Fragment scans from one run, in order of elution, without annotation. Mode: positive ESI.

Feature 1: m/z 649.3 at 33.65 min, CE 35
Short (below 10%) | 265.1
Tall (above 40% of base peak) | 205.0, 188.0

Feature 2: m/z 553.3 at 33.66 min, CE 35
Tall (above 40% of base peak) | 205.0, 188.1

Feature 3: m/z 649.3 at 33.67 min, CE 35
Short (below 10%) | 265.1, 631.9, 639.8
Medium (10-40%) | 188.0, 206.0, 189.1
Tall (above 40% of base peak) | 205.0

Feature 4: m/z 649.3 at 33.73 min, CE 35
Short (below 10%) | 265.1
Tall (above 40% of base peak) | 205.0, 188.0

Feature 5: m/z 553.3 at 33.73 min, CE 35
Tall (above 40% of base peak) | 205.0, 188.0

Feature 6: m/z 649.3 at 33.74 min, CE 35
Short (below 10%) | 265.0, 632.5, 466.1
Medium (10-40%) | 206.1, 188.0, 189.0
Tall (above 40% of base peak) | 205.0

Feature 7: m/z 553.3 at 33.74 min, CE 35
Short (below 10%) | 206.1, 240.1, 425.4, 371.0, 189.1, 535.6, 508.3, 257.5
Medium (10-40%) | 399.2, 156.0, 258.1, 251.2, 518.3
Tall (above 40% of base peak) | 205.0, 286.0, 536.3, 269.2, 188.1

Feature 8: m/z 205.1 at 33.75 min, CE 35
Tall (above 40% of base peak) | 188.0

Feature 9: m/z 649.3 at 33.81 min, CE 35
Short (below 10%) | 189.0, 265.0, 266.2, 367.0
Medium (10-40%) | 206.0, 188.0
Tall (above 40% of base peak) | 205.0

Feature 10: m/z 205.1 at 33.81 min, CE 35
Tall (above 40% of base peak) | 188.0

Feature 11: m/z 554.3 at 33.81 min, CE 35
Short (below 10%) | 206.0, 508.3, 268.2, 223.2, 371.0, 234.2, 487.0, 368.4, 381.1, 494.3
Medium (10-40%) | 156.1, 188.0, 258.0, 251.2, 425.3, 518.4, 240.2
Tall (above 40% of base peak) | 286.0, 536.3, 269.2, 399.1, 205.0

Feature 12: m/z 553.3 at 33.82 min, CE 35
Short (below 10%) | 534.4, 535.2
Tall (above 40% of base peak) | 205.0, 188.1

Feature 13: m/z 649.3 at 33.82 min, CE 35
Short (below 10%) | 452.5, 570.1, 633.9, 579.3, 429.4, 615.2, 265.5, 483.2, 570.8, 601.7, 561.3, 421.7, 589.7, 522.3, 267.2, 372.2, 602.8, 594.0, 443.1, 634.7, 345.3, 640.7, 596.4
Medium (10-40%) | 188.1, 206.9, 190.1, 189.1, 633.0, 489.3
Tall (above 40% of base peak) | 205.1, 206.1

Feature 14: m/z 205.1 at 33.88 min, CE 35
Tall (above 40% of base peak) | 188.0

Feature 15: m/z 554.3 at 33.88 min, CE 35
Short (below 10%) | 508.3, 206.1, 371.2, 234.4, 223.1, 368.2, 189.1
Medium (10-40%) | 156.0, 258.0, 251.1, 205.0, 518.2, 188.0, 425.2, 240.2
Tall (above 40% of base peak) | 286.1, 536.3, 269.1, 399.2

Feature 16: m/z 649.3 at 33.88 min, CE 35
Short (below 10%) | 265.3, 540.9, 190.1, 579.3, 641.9, 327.2, 633.4, 637.2, 643.1, 505.4, 367.1, 430.8
Medium (10-40%) | 207.0, 188.0, 189.1
Tall (above 40% of base peak) | 205.1, 206.0

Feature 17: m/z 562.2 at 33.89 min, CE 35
Short (below 10%) | 211.9, 334.1, 352.1
Medium (10-40%) | 313.9, 160.9
Tall (above 40% of base peak) | 370.1, 193.0

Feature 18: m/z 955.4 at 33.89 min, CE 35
Short (below 10%) | 511.3, 426.9, 615.6, 373.4, 807.4, 491.3, 703.4, 825.0, 784.1, 919.7, 390.9, 613.2, 282.7, 271.1, 745.1, 598.3, 535.2, 722.3, 882.3, 786.5, 433.2, 647.3, 791.5, 750.5
Medium (10-40%) | 306.9, 937.0, 367.2, 589.0, 451.1, 733.2, 889.1, 289.0
Tall (above 40% of base peak) | 553.1, 570.9, 409.2, 792.9

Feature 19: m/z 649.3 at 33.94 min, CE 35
Short (below 10%) | 496.9, 541.0, 579.3, 540.2, 633.4, 632.8, 265.2, 624.7, 643.0, 611.3, 488.7, 642.2, 411.4, 428.7, 569.8, 518.9, 504.8, 423.2, 622.3, 519.7, 629.5, 531.7
Medium (10-40%) | 188.1, 207.0, 189.1, 505.5, 190.0, 265.9, 489.4
Tall (above 40% of base peak) | 205.0, 206.0

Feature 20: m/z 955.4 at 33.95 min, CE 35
Short (below 10%) | 571.4, 937.5, 433.1, 477.2, 399.2, 598.5, 427.5, 373.0, 375.1, 535.3, 595.4, 715.2, 693.5, 373.8, 451.3, 551.4, 553.6, 489.2, 640.6, 355.1, 811.2, 857.5, 400.3, 493.4, 754.3
Medium (10-40%) | 934.2, 910.9, 288.8, 733.1, 271.0
Tall (above 40% of base peak) | 552.9, 570.8, 409.0, 367.2, 793.1, 306.9

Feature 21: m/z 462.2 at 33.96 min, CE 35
Short (below 10%) | 329.3, 298.0, 445.3, 437.0, 208.9, 417.0, 388.2, 303.0, 261.1, 341.3, 191.0, 410.9, 244.9
Medium (10-40%) | 444.2, 333.0, 374.1, 337.8, 446.1, 438.8, 456.0, 368.6, 340.7, 424.4, 193.1, 387.2, 310.2, 403.9, 206.9, 208.1, 452.8, 447.6, 216.0, 300.3, 272.3, 226.6
Tall (above 40% of base peak) | 315.2

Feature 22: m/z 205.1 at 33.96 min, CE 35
Tall (above 40% of base peak) | 188.9

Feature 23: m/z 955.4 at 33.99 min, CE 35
Short (below 10%) | 715.4, 758.6, 468.6, 648.9, 732.2, 553.8, 511.3, 739.6, 270.8, 706.6, 937.3, 831.1, 535.7, 744.3, 785.1, 844.0, 725.3, 702.9, 355.1, 938.6, 588.6, 313.2, 517.2
Medium (10-40%) | 733.2, 367.1, 535.1, 390.5, 427.1, 865.3, 265.2
Tall (above 40% of base peak) | 553.1, 409.3, 306.9, 570.5, 792.9, 571.1

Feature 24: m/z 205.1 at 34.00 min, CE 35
Short (below 10%) | 188.2
Tall (above 40% of base peak) | 189.0

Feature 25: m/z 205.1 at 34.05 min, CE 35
Tall (above 40% of base peak) | 188.9

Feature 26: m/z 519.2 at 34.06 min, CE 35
Short (below 10%) | 317.1, 398.5, 475.4, 328.1
Medium (10-40%) | 356.8, 421.4, 464.3, 502.3, 399.1, 195.0, 429.1, 498.0, 483.3, 357.4, 244.0, 458.0, 431.3, 167.0, 390.2, 372.5, 354.0, 314.4, 456.9, 173.0, 339.0, 329.2, 309.0, 174.1, 335.0, 320.7, 159.9, 194.0
Tall (above 40% of base peak) | 500.8, 205.0, 501.4, 188.2

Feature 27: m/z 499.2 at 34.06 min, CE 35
Short (below 10%) | 361.2, 188.0, 384.3, 322.1, 412.3, 365.1, 367.2, 432.2, 397.2, 241.0, 325.2, 338.3, 185.2, 493.0, 401.4, 301.1, 370.0, 146.0, 477.4, 424.5, 277.4, 313.8, 355.4, 313.2
Medium (10-40%) | 337.3, 481.2, 336.6, 391.2, 482.5, 383.3, 320.4, 378.4, 334.2, 366.5
Tall (above 40% of base peak) | 379.2, 205.1

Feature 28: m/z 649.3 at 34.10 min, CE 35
Short (below 10%) | 265.2
Tall (above 40% of base peak) | 205.0, 188.0

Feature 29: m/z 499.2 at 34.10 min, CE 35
Short (below 10%) | 145.8, 409.2, 337.3, 481.3, 356.3, 412.2, 424.2, 472.7, 488.0, 361.1, 338.4, 334.0, 253.0, 350.0, 453.0, 384.3, 439.1, 320.2, 420.9, 491.2, 318.5, 244.1
Medium (10-40%) | 188.0, 391.1, 482.5, 336.4, 490.3
Tall (above 40% of base peak) | 379.1, 205.1

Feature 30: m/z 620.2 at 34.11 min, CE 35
Short (below 10%) | 410.1, 212.0, 392.1
Medium (10-40%) | 193.1, 313.9
Tall (above 40% of base peak) | 428.1

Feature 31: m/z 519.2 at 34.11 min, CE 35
Medium (10-40%) | 188.1, 443.3, 481.7, 356.4, 338.3, 256.1, 244.1, 246.9, 482.4, 399.0, 345.3, 339.1, 457.6, 321.4, 312.1, 433.2, 397.2, 267.3, 395.0, 271.5, 444.2, 496.7, 201.2, 275.9, 265.3, 301.1, 297.6, 429.2, 374.4
Tall (above 40% of base peak) | 501.4, 205.1, 357.2, 243.1, 500.8, 458.7, 510.3

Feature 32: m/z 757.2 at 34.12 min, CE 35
Short (below 10%) | 529.1, 475.3, 559.2, 499.1, 541.2
Medium (10-40%) | 577.1
Tall (above 40% of base peak) | 595.2

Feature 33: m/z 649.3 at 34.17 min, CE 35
Tall (above 40% of base peak) | 205.0, 188.1

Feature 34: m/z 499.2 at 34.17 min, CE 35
Short (below 10%) | 337.3, 482.3, 146.2, 319.5, 481.0, 367.2, 460.0, 490.5, 355.4, 401.9
Medium (10-40%) | 188.0, 391.2
Tall (above 40% of base peak) | 379.1, 205.0

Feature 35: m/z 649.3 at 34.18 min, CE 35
Short (below 10%) | 640.6, 470.1, 540.4, 427.2, 499.5, 626.2, 444.2, 344.3, 505.4, 385.3, 264.8, 620.0, 439.3, 400.7, 536.3, 463.4, 566.6
Medium (10-40%) | 189.1, 488.1, 504.6, 632.4, 631.8
Tall (above 40% of base peak) | 205.0, 206.1, 188.0

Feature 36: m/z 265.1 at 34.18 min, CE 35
Short (below 10%) | 175.0, 115.0, 229.0, 151.9, 235.1, 203.0, 88.9, 217.1, 135.0, 192.9, 187.1, 98.0
Medium (10-40%) | 206.2, 113.9
Tall (above 40% of base peak) | 248.1, 177.0, 247.0

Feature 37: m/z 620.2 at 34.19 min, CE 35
Short (below 10%) | 410.2, 541.4, 610.5, 212.0, 392.1
Medium (10-40%) | 193.0, 314.0
Tall (above 40% of base peak) | 428.1

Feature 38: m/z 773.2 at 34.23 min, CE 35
Short (below 10%) | 626.4
Medium (10-40%) | 611.1, 303.1, 449.1
Tall (above 40% of base peak) | 465.1, 627.1

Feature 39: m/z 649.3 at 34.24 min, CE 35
Short (below 10%) | 631.2, 468.8, 630.2, 457.3, 439.3, 487.4
Medium (10-40%) | 188.0
Tall (above 40% of base peak) | 205.1

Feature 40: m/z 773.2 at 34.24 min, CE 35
Short (below 10%) | 612.1, 491.2, 755.7, 304.2, 653.1, 450.2, 756.5, 706.4, 754.8, 764.4, 737.3
Medium (10-40%) | 303.1, 449.1, 466.1, 628.0
Tall (above 40% of base peak) | 465.1, 627.0, 611.1

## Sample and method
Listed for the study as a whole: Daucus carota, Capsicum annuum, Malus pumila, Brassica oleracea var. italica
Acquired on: LTQ-FT (Thermo Fisher Scientific)
Sample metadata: organism: Citrus sinensis; isolate: KDRI2022_SE62_KP011; tissue: peeled fruit
Dataset: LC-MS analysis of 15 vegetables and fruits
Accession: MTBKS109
